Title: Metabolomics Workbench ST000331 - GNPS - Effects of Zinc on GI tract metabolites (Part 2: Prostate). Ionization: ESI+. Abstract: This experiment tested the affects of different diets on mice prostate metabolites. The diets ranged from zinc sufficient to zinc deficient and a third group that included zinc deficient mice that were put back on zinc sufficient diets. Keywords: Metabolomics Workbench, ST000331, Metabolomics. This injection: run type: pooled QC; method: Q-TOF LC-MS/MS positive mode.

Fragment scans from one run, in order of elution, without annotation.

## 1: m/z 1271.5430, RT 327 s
74.9156 (14)  80.9142 (39)  136.1275 (16)  146.0052 (14)  149.9462 (16)  160.9816 (13)
201.1113 (20)  226.7587 (13)  299.9944 (16)  312.3059 (17)  391.7609 (18)  400.9214 (15)
436.9611 (16)  525.5825 (13)  612.3326 (13)  667.2411 (18)  676.8010 (12)  703.0979 (21)
732.3824 (13)  768.6208 (12)  776.3638 (13)  808.5735 (13)  840.2443 (100)  876.6226 (13)
881.5384 (13)  988.8839 (14)  1078.4485 (13)  1189.6174 (13)

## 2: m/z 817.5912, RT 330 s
86.0941 (15)  119.9634 (9)  322.9282 (8)  420.2302 (11)  443.9415 (9)  519.4118 (8)
533.8193 (8)  607.9526 (25)  610.4589 (19)  610.4885 (14)  631.4277 (9)  634.5096 (28)
637.9947 (11)  662.2803 (8)  681.2288 (9)  694.5224 (15)  700.9229 (10)  705.5232 (8)
745.4995 (12)  749.5098 (18)  750.0391 (8)  757.5351 (9)  758.5090 (60)  777.6624 (9)
781.4652 (9)  811.3394 (11)  813.4329 (9)  817.5927 (100)

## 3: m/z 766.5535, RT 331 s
44.0480 (25)  71.0845 (41)  86.0971 (14)  138.0849 (6)  146.9785 (8)  151.1443 (7)
179.0132 (6)  184.0701 (27)  267.1985 (15)  282.2736 (16)  313.2545 (21)  321.2845 (6)
347.1854 (7)  399.8296 (7)  543.2422 (6)  546.7570 (6)  558.9514 (15)  561.5475 (6)
616.5536 (6)  625.5172 (100)  625.6348 (11)  625.7524 (7)  625.7903 (7)  626.7902 (8)
632.9034 (6)  707.4941 (55)  708.4257 (9)  708.5005 (7)

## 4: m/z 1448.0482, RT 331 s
203.1807 (6)  266.2858 (3)  303.1355 (4)  361.2712 (41)  362.2771 (4)  364.2635 (41)
364.3708 (5)  365.2679 (4)  583.5070 (20)  724.5270 (100)  724.6907 (6)  725.5335 (22)

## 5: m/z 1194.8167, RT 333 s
107.0475 (2)  219.1699 (3)  259.1710 (2)  260.1703 (2)  457.3828 (2)  563.2260 (12)
619.2936 (3)  620.2783 (1)  675.3466 (13)  711.2715 (1)  729.2867 (17)  730.2794 (3)
731.4164 (16)  732.4239 (4)  785.3491 (11)  786.3491 (3)  787.5082 (2)  823.4095 (2)
841.4027 (19)  842.4058 (2)  843.5261 (3)  897.4659 (9)  898.4435 (3)  899.5911 (3)
900.5801 (3)  953.5323 (3)  954.5361 (2)  1194.8121 (100)

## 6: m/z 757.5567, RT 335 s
44.0453 (5)  50.9974 (4)  60.0826 (5)  97.0995 (4)  123.1133 (9)  146.9810 (26)
148.0307 (7)  166.0578 (6)  184.0718 (73)  185.0779 (7)  186.0692 (4)  213.1978 (6)
240.2517 (4)  298.2066 (4)  352.7522 (6)  529.5548 (4)  551.4967 (7)  552.4877 (4)
573.4793 (5)  574.1022 (5)  574.4938 (14)  574.5708 (4)  575.9207 (4)  697.4817 (9)
698.4832 (36)  730.6011 (5)  737.5536 (3)  757.5544 (100)

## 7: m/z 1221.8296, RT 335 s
45.0436 (100)  45.0618 (20)  88.9625 (18)  132.8371 (20)  194.0308 (19)  212.9216 (25)
222.9123 (20)  235.8187 (18)  239.0215 (20)  298.0776 (18)  308.0372 (19)  380.2510 (20)
527.3265 (23)  539.4485 (19)  561.1160 (25)  585.1748 (19)  596.3489 (18)  618.5763 (49)
688.0692 (27)  697.4957 (19)  776.8292 (23)  801.9554 (30)  893.1306 (19)  967.9003 (19)
968.2582 (20)  987.8074 (20)  1018.9901 (21)  1081.9077 (23)

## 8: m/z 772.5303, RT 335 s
57.0321 (3)  99.8815 (4)  120.9662 (6)  127.8509 (7)  146.9853 (9)  162.9546 (8)
164.0056 (26)  164.0722 (3)  168.9766 (4)  184.0699 (47)  184.1582 (4)  184.1890 (4)
185.0728 (15)  337.2533 (3)  491.2922 (5)  609.5235 (3)  611.1304 (7)  631.5145 (16)
632.5030 (5)  713.4581 (12)  718.7558 (6)  724.4988 (8)  729.4796 (60)  730.5211 (4)
742.3372 (4)  756.2112 (5)  761.5833 (3)  772.5302 (100)

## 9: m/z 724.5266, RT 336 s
44.0522 (12)  85.0605 (10)  91.0552 (23)  97.0612 (9)  105.0148 (8)  105.0730 (25)
121.1022 (8)  161.0978 (15)  185.1290 (14)  197.1313 (9)  201.1607 (9)  215.0131 (9)
269.2239 (21)  279.2657 (13)  279.3023 (8)  361.2744 (100)  361.3496 (10)  364.2576 (51)
423.3286 (11)  441.2094 (25)  509.4653 (8)  553.1151 (8)  577.3682 (9)  583.5107 (19)
681.4933 (26)  690.1509 (9)  693.1893 (11)  706.4867 (9)

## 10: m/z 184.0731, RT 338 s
42.0323 (22)  44.0019 (12)  57.9804 (12)  62.9606 (17)  71.0707 (63)  75.1042 (13)
80.9778 (46)  86.0933 (30)  89.0928 (15)  98.9824 (100)  102.9755 (12)  124.9985 (58)

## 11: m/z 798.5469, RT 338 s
78.0158 (7)  86.0949 (8)  111.1137 (9)  162.9520 (29)  180.2328 (8)  183.9521 (12)
184.0715 (73)  229.0833 (7)  358.4280 (6)  430.2213 (17)  430.2811 (7)  434.8266 (8)
447.7164 (8)  451.1982 (11)  459.8767 (7)  493.1737 (11)  511.3917 (7)  516.4700 (7)
554.9056 (9)  574.2960 (6)  582.2650 (7)  614.3822 (6)  615.4565 (9)  615.5801 (9)
660.9068 (7)  739.4669 (84)  740.4471 (8)  798.5557 (100)

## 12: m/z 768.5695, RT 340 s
71.0867 (4)  95.0846 (5)  97.0976 (11)  184.0692 (8)  228.2052 (3)  327.2938 (3)
579.5327 (100)  579.7437 (3)  580.5325 (6)  627.5358 (82)  627.6688 (5)  628.5305 (6)

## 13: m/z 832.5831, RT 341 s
81.0718 (3)  86.0983 (5)  116.9439 (2)  119.0839 (2)  146.9848 (2)  187.1611 (2)
203.1859 (2)  257.1324 (2)  268.9456 (2)  352.1857 (2)  413.2426 (4)  506.3509 (2)
536.3579 (2)  564.2507 (2)  624.3322 (2)  649.5154 (26)  649.6308 (3)  650.5223 (2)
745.4633 (2)  748.3227 (2)  773.5012 (51)  773.6771 (2)  774.5037 (4)  782.5462 (2)
783.4881 (5)  832.5776 (100)

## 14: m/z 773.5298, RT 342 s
42.9415 (7)  51.0212 (5)  91.0551 (10)  169.7880 (5)  186.0758 (6)  195.0024 (100)
195.0571 (11)  220.1654 (5)  230.0844 (5)  234.1627 (5)  255.7892 (5)  261.3141 (5)
325.7768 (8)  356.4184 (5)  449.9400 (5)  503.2540 (7)  521.8615 (6)  530.7173 (5)
540.6620 (5)  579.5280 (27)  579.5814 (5)  601.5104 (13)  619.4999 (5)  681.6680 (5)
711.3005 (5)  749.3469 (5)  767.0294 (7)  773.5316 (71)

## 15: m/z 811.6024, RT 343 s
184.0718 (100)  184.1626 (3)  185.0753 (17)  811.6013 (39)

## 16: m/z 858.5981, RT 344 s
71.8794 (4)  73.0027 (4)  79.9700 (4)  86.0970 (6)  93.0716 (4)  94.0348 (6)
205.8395 (4)  243.2077 (6)  427.8004 (4)  482.9360 (4)  546.5585 (4)  584.6839 (4)
593.3846 (5)  601.5640 (4)  622.7077 (4)  653.5408 (6)  675.5250 (31)  675.5878 (8)
676.5578 (4)  677.5191 (4)  687.2129 (4)  688.4472 (4)  722.9928 (4)  781.4789 (4)
799.5189 (52)  810.6010 (4)  857.0205 (4)  858.6011 (100)

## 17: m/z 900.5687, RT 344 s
49.9398 (4)  64.9218 (4)  86.0959 (7)  87.9255 (4)  116.9312 (6)  195.8366 (4)
209.8429 (4)  275.9212 (4)  342.2921 (4)  349.2870 (4)  424.0438 (6)  454.2769 (4)
468.3944 (5)  471.5415 (4)  474.1646 (4)  537.5726 (5)  649.5078 (8)  686.7910 (9)
749.9291 (5)  771.5069 (4)  773.5002 (18)  783.5742 (6)  827.0237 (4)  832.5776 (100)
833.5722 (27)  837.2920 (5)  854.4166 (4)  900.5660 (13)

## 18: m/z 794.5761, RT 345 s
91.0552 (4)  95.0943 (5)  184.0722 (54)  184.1609 (3)  480.3008 (3)  653.5438 (100)
653.7487 (4)  654.5767 (3)  655.8826 (5)  658.7782 (6)

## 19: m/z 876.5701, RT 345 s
61.9520 (3)  111.1230 (4)  146.9802 (7)  625.5204 (13)  708.0585 (4)  749.5106 (19)
750.5070 (3)  808.5839 (100)  808.7535 (9)  808.8656 (3)  809.0105 (3)  809.5728 (12)
876.5595 (3)

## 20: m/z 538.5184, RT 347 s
57.0743 (8)  67.0593 (4)  82.0673 (7)  121.0949 (5)  125.0430 (4)  152.8937 (4)
170.7909 (3)  177.1933 (4)  243.2983 (5)  252.2645 (23)  256.2626 (5)  264.2701 (100)
264.8439 (5)  265.2714 (11)  273.2652 (7)  282.2736 (8)  288.0995 (5)  316.1450 (4)
323.0744 (7)  323.1414 (8)  328.3622 (4)  500.2944 (3)  501.4022 (3)  512.0806 (3)

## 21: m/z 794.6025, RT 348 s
72.0793 (3)  86.0968 (14)  184.0709 (100)  184.1654 (4)  184.1968 (3)  249.7894 (3)
282.0308 (3)  339.2902 (5)  389.3978 (3)  495.2964 (3)  513.0839 (3)  611.5532 (6)
653.3069 (4)  653.5445 (21)  653.6407 (6)  654.5248 (4)  715.1354 (4)  780.5307 (3)
782.5712 (3)  794.6009 (46)

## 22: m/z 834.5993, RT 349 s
86.0957 (7)  146.9829 (20)  184.0743 (3)  223.0808 (3)  230.0234 (2)  358.4279 (3)
420.4599 (3)  476.5564 (2)  539.6484 (2)  580.5751 (2)  594.0985 (3)  629.5450 (5)
644.2630 (3)  651.5264 (24)  651.5987 (5)  652.5413 (3)  656.4290 (3)  687.1682 (4)
733.4061 (2)  775.5200 (37)  775.6716 (3)  776.5327 (5)  777.3207 (3)  779.0877 (2)
786.6744 (2)  788.1079 (2)  788.5673 (6)  834.5927 (100)

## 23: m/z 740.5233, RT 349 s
40.9547 (6)  85.1019 (7)  120.9666 (11)  146.9796 (5)  164.0064 (61)  164.0876 (4)
173.1185 (4)  177.1017 (5)  194.2307 (3)  203.0501 (3)  279.2697 (5)  362.2874 (3)
393.0248 (5)  404.7039 (5)  444.9225 (3)  513.6263 (5)  528.7485 (3)  535.1623 (3)
577.5156 (25)  591.1002 (3)  599.5035 (28)  600.4933 (6)  626.1414 (3)  681.4474 (4)
697.4711 (18)  698.4890 (4)  736.9611 (3)  740.5260 (100)

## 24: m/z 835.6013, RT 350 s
86.1007 (19)  119.0861 (7)  146.9786 (9)  181.8886 (5)  184.0751 (11)  185.0669 (5)
232.0291 (5)  241.7922 (6)  283.6866 (5)  306.0425 (5)  355.9820 (7)  466.2498 (5)
500.9377 (5)  556.6606 (5)  576.3199 (5)  594.7213 (5)  599.4676 (5)  629.5535 (6)
651.5312 (11)  652.5518 (26)  687.6953 (5)  749.4831 (7)  775.5258 (19)  775.7781 (6)
776.4241 (5)  776.5303 (30)  809.5914 (5)  835.6036 (100)

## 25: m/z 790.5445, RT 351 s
71.0826 (4)  83.0828 (3)  117.0679 (2)  119.0806 (4)  120.9650 (6)  121.0088 (2)
133.0865 (2)  145.9991 (2)  164.0069 (20)  164.0583 (3)  184.0688 (3)  277.1266 (2)
313.9935 (2)  339.2831 (4)  443.2393 (2)  506.2650 (5)  605.5461 (27)  605.6844 (2)
605.7307 (2)  627.5250 (4)  649.5131 (40)  649.6501 (3)  649.7215 (2)  667.5677 (3)
668.5149 (3)  747.4882 (32)  748.4978 (5)  790.5338 (100)

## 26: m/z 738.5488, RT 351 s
44.0558 (12)  57.0707 (11)  67.0537 (8)  81.0661 (10)  81.0816 (8)  109.1005 (17)
121.1095 (10)  129.0499 (24)  129.0827 (11)  131.0836 (21)  133.1062 (19)  135.1101 (15)
147.1121 (8)  199.1475 (31)  203.1733 (27)  269.2179 (22)  285.2190 (10)  361.2720 (100)
361.3698 (15)  367.8019 (20)  378.2786 (63)  421.5038 (8)  441.2138 (9)  452.2929 (13)
484.2829 (20)  563.9763 (10)  607.8779 (14)  703.3928 (17)

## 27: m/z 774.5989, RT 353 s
86.0910 (8)  125.0090 (3)  184.0739 (100)  277.2474 (4)  348.1830 (4)  614.2877 (3)
774.5993 (35)

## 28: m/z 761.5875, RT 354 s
60.0774 (4)  184.0726 (100)  185.0760 (17)  761.5847 (33)

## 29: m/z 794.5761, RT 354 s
184.0732 (13)  199.1337 (3)  201.1663 (4)  292.0714 (9)  295.2480 (3)  367.3235 (4)
396.8836 (5)  652.5005 (3)  653.5484 (100)  653.7295 (4)  654.5424 (10)

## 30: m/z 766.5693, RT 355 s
71.0761 (3)  85.0984 (2)  86.0396 (2)  86.1011 (2)  146.9807 (23)  164.0074 (8)
164.0425 (3)  200.1594 (2)  221.2294 (2)  261.1703 (4)  393.3137 (2)  529.3037 (2)
557.7999 (2)  561.5118 (4)  583.5032 (5)  584.8478 (2)  603.5463 (2)  625.5137 (5)
626.5132 (2)  707.4991 (54)  707.7380 (3)  707.8249 (2)  708.2714 (2)  708.5194 (7)
710.9105 (3)  723.4929 (5)  761.0613 (3)  766.5667 (100)

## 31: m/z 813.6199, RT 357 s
86.0936 (4)  124.9972 (5)  184.0726 (100)  185.0775 (13)  813.6223 (28)

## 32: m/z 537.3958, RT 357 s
71.0845 (4)  130.9048 (1)  135.8401 (1)  156.1432 (2)  198.7838 (1)  250.0531 (1)
254.2618 (2)  266.0556 (2)  281.2895 (9)  282.2746 (17)  282.7715 (1)  283.2826 (2)
299.3141 (5)  327.3629 (2)  328.3753 (3)  369.2104 (2)  381.0584 (2)  425.4533 (2)
432.0890 (1)  493.5728 (1)  535.7201 (1)  537.3931 (100)

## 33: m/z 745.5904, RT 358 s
81.0700 (4)  184.0711 (100)  184.1988 (3)  185.0733 (14)  604.5389 (22)  745.5814 (16)

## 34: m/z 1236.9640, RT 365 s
193.2495 (3)  574.5167 (81)  574.9812 (3)  575.5153 (18)  575.6160 (4)  685.4334 (100)
685.6356 (5)  686.4292 (9)  686.7896 (4)  689.2654 (4)

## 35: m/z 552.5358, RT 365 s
135.1145 (3)  252.2715 (18)  264.2696 (100)  265.2679 (3)  282.2832 (17)

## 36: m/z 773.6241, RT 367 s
87.0995 (5)  111.0932 (6)  164.0105 (4)  166.0574 (4)  184.0727 (100)  184.8725 (3)
185.0766 (3)  186.8272 (4)  731.5002 (3)  773.6231 (28)

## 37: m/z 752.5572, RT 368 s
44.0517 (5)  81.0676 (10)  95.0826 (3)  109.0992 (4)  119.0843 (7)  121.0999 (6)
129.0666 (4)  151.1104 (3)  307.2989 (4)  361.2736 (100)  361.4058 (3)  362.2755 (7)
392.2900 (37)  484.2778 (3)  611.5305 (12)

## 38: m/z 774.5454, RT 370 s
93.0669 (3)  95.0891 (3)  97.0625 (4)  120.9619 (7)  121.0924 (2)  124.9992 (3)
125.1338 (2)  131.8852 (2)  145.9994 (5)  151.1460 (4)  164.0104 (21)  184.0696 (15)
185.0709 (2)  307.2952 (4)  313.2823 (2)  313.3129 (2)  335.3280 (2)  463.2069 (6)
558.5563 (3)  633.5176 (7)  634.5069 (2)  731.5051 (33)  731.6824 (2)  731.8448 (4)
732.5077 (5)  732.6214 (3)  739.1154 (3)  774.5414 (100)

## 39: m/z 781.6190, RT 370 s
86.0954 (17)  132.9090 (4)  146.9804 (6)  598.5522 (34)  640.5626 (4)  722.5428 (87)
722.7507 (3)  722.8707 (3)  723.5315 (10)  781.6161 (100)

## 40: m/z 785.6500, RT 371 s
86.0965 (5)  104.1029 (4)  146.9792 (6)  184.0727 (100)  184.1589 (5)  602.5310 (4)
726.5180 (10)

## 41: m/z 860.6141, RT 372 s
71.0672 (3)  86.0919 (5)  127.9634 (2)  146.9780 (3)  217.7947 (2)  253.7406 (3)
256.2583 (2)  401.2328 (2)  412.8798 (3)  469.2494 (4)  488.2394 (2)  490.1848 (6)
496.3980 (3)  500.3590 (3)  548.7206 (3)  578.1151 (3)  620.1054 (3)  655.5497 (7)
657.5892 (4)  663.3068 (3)  677.5439 (19)  678.5424 (5)  760.8074 (3)  801.5461 (22)
801.8420 (2)  821.8438 (3)  846.8743 (2)  860.6122 (100)

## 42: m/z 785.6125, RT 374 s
57.0685 (5)  86.0961 (18)  134.8639 (6)  146.9827 (19)  147.9761 (7)  178.7796 (3)
184.0708 (100)  184.1694 (7)  439.8313 (5)  456.4577 (3)  574.6633 (9)  575.0775 (3)
579.5443 (4)  581.8342 (3)  601.5010 (5)  602.5112 (23)  679.3080 (3)  689.5606 (4)
725.5051 (6)  726.5123 (32)  727.5167 (8)  778.2827 (4)

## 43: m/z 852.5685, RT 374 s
86.0949 (12)  110.0923 (9)  146.9768 (6)  188.0536 (5)  188.0767 (5)  193.7986 (5)
236.0650 (5)  256.8924 (5)  318.0574 (5)  373.0923 (5)  383.2692 (4)  386.3676 (15)
461.8366 (7)  466.9987 (5)  501.5405 (4)  529.6857 (5)  565.6266 (4)  569.4583 (4)
601.5216 (7)  601.6757 (5)  712.0515 (5)  725.5043 (14)  770.9301 (5)  779.9222 (5)
784.5829 (100)  785.6124 (18)  787.6398 (7)  843.1211 (5)

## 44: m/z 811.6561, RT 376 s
146.9832 (6)  184.0732 (100)  628.5292 (7)  752.5304 (12)

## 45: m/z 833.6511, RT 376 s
87.8985 (4)  146.9795 (7)  280.0705 (3)  284.0548 (3)  284.2293 (2)  301.9582 (3)
310.9581 (4)  383.0260 (3)  399.1068 (9)  403.2516 (3)  519.4000 (3)  572.7448 (3)
606.0676 (3)  650.5818 (41)  651.4330 (4)  651.5480 (3)  651.6243 (3)  661.3760 (3)
662.1336 (5)  774.5740 (66)  774.7648 (3)  774.8938 (3)  775.5656 (6)  777.7429 (3)
782.3465 (3)  814.6307 (3)  829.5615 (4)  833.6520 (100)

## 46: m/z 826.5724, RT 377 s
79.9741 (3)  86.0947 (5)  86.1131 (6)  129.0375 (3)  162.9598 (10)  163.2051 (3)
184.0747 (5)  191.0613 (4)  262.9454 (3)  277.8830 (3)  326.0232 (4)  344.1105 (4)
368.1960 (3)  413.8073 (3)  464.5207 (3)  491.2523 (3)  542.9504 (6)  596.9526 (3)
648.8975 (4)  655.5848 (6)  657.9571 (3)  706.2261 (3)  718.8762 (3)  761.7590 (3)
767.4979 (29)  778.2975 (3)  779.2809 (5)  826.5720 (100)

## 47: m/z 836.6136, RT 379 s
136.1682 (4)  144.9358 (11)  146.9872 (11)  147.0173 (4)  174.8768 (4)  184.0872 (4)
374.2038 (3)  411.2592 (4)  433.2238 (3)  436.4993 (4)  470.6647 (5)  526.3216 (7)
621.3792 (7)  631.5134 (4)  631.5645 (9)  646.6053 (4)  653.5449 (21)  743.4473 (4)
752.5485 (4)  777.5432 (49)  777.7338 (4)  778.5461 (11)  779.3140 (4)  807.9875 (4)
810.5941 (9)  811.6099 (7)  812.6491 (6)  836.6105 (100)

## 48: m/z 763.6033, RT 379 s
58.0115 (3)  184.0724 (100)  184.1134 (15)  184.1976 (6)  185.0768 (24)  188.0447 (3)
259.1466 (4)  268.1729 (8)  270.0676 (5)  284.8299 (3)  350.8132 (3)  374.8601 (4)
383.3152 (4)  403.6645 (3)  428.8827 (3)  434.1928 (4)  453.8734 (4)  504.3285 (7)
541.1846 (4)  545.5099 (4)  565.7375 (3)  568.8243 (4)  649.5840 (5)  712.9282 (3)
742.3884 (4)  763.6065 (41)

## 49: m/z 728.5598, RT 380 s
45.0341 (11)  58.0682 (7)  83.0851 (5)  121.0994 (6)  207.1340 (4)  231.8596 (5)
289.9127 (3)  294.3130 (10)  337.2780 (100)  337.3929 (5)  337.7493 (3)  339.2953 (10)
390.2698 (10)  390.3269 (4)  392.2886 (29)  460.2712 (3)  480.0114 (3)  504.8161 (4)
587.5439 (14)

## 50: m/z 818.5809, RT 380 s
71.0731 (5)  81.0677 (4)  120.9709 (7)  164.0090 (7)  173.0236 (9)  184.0688 (15)
226.0222 (6)  231.2887 (5)  352.2735 (4)  386.7529 (4)  536.8538 (4)  573.8117 (10)
593.1689 (4)  599.0309 (4)  610.8707 (4)  619.0757 (10)  633.5743 (100)  633.7969 (5)
634.5683 (8)  634.8722 (5)  655.5692 (7)  677.5374 (21)  706.1960 (4)  719.1221 (4)
723.0712 (4)  775.5248 (12)  775.5974 (5)  775.8511 (5)

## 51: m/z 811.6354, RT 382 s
125.0005 (5)  146.9748 (3)  165.1300 (3)  184.0718 (100)  606.5355 (4)  627.5070 (3)
628.5353 (5)  747.4648 (4)  752.5307 (22)  752.6023 (5)
